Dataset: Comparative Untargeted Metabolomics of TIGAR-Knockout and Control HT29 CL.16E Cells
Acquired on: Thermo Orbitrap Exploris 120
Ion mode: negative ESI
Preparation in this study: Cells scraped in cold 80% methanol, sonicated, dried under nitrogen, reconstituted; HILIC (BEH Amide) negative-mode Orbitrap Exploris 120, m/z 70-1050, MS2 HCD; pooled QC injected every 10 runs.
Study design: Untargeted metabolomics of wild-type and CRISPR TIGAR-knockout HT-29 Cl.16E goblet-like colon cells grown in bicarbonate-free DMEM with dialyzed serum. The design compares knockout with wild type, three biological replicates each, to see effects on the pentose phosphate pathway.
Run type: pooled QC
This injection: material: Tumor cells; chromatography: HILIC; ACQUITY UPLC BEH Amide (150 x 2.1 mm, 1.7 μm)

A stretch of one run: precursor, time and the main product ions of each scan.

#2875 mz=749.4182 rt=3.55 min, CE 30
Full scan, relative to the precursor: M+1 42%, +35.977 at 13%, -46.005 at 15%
{657.4243, 11%};{281.2509, 4%};{254.2210, 9%};{254.1395, 22%};{253.2173, 100%};{203.0862, 29%};{202.0788, 61%};{196.1344, 39%};{178.1242, 6%};{168.0438, 5%}

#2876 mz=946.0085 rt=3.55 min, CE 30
{588.6633, 6%};{554.6588, 6%};{553.9968, 7%};{553.3279, 7%};{551.9974, 7%};{534.9879, 7%};{517.9944, 5%};{499.6564, 6%};{203.0862, 54%};{202.0788, 100%}

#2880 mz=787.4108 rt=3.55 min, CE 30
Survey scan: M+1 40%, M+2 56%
{751.4418, 4%};{659.4411, 5%};{255.2331, 15%};{254.1417, 10%};{247.1974, 3%};{203.0860, 51%};{202.1018, 5%};{202.0788, 100%};{201.0711, 6%};{196.1355, 10%}

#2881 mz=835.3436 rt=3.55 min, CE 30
{514.9951, 8%};{488.4950, 5%};{462.9908, 5%};{461.9858, 5%};{354.9872, 6%};{281.2482, 7%};{203.0864, 45%};{202.0788, 100%};{201.0709, 6%};{140.9763, 9%}

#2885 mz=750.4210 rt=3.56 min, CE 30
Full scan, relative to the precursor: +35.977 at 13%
{659.4412, 19%};{480.3092, 9%};{255.2330, 71%};{254.2210, 14%};{254.1399, 58%};{253.2173, 45%};{203.0862, 30%};{202.0788, 50%};{196.1344, 100%};{178.1238, 11%}

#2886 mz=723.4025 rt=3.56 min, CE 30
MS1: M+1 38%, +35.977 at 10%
{631.4101, 20%};{255.2329, 59%};{254.1393, 32%};{227.2016, 60%};{226.1084, 24%};{203.0859, 54%};{202.0788, 100%};{196.1343, 55%};{168.1027, 41%};{152.9966, 11%}

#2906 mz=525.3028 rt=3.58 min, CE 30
{438.2706, 7%};{437.2680, 13%};{203.0863, 11%};{202.0788, 20%};{192.0483, 9%};{171.0067, 5%};{153.9995, 7%};{152.9959, 100%};{78.9590, 16%};{74.0070, 6%}

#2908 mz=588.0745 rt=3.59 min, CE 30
{298.1594, 8%};{297.1570, 7%};{227.0672, 9%};{203.0859, 26%};{202.0788, 47%};{153.9995, 7%};{152.9957, 100%};{95.9760, 9%};{78.9589, 11%};{74.0071, 6%}

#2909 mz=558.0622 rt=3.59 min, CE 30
{377.2467, 19%};{339.1992, 12%};{271.0581, 16%};{253.0466, 21%};{241.0121, 9%};{225.0524, 12%};{224.0674, 5%};{203.0861, 51%};{202.0788, 100%};{152.9959, 11%}

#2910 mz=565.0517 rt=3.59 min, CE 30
{241.0462, 8%};{224.0680, 4%};{218.9679, 3%};{203.0863, 48%};{202.1021, 6%};{202.0788, 100%};{195.0418, 4%};{169.0628, 6%};{152.9957, 20%};{66.9829, 3%}

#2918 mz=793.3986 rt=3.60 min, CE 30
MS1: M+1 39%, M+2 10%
{202.0788, 3%};{153.9993, 2%};{152.9957, 100%}

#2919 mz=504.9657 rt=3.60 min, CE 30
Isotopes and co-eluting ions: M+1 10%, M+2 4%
{328.9808, 20%};{325.0116, 2%};{203.0862, 16%};{202.0788, 32%};{153.9992, 2%};{152.9958, 100%}
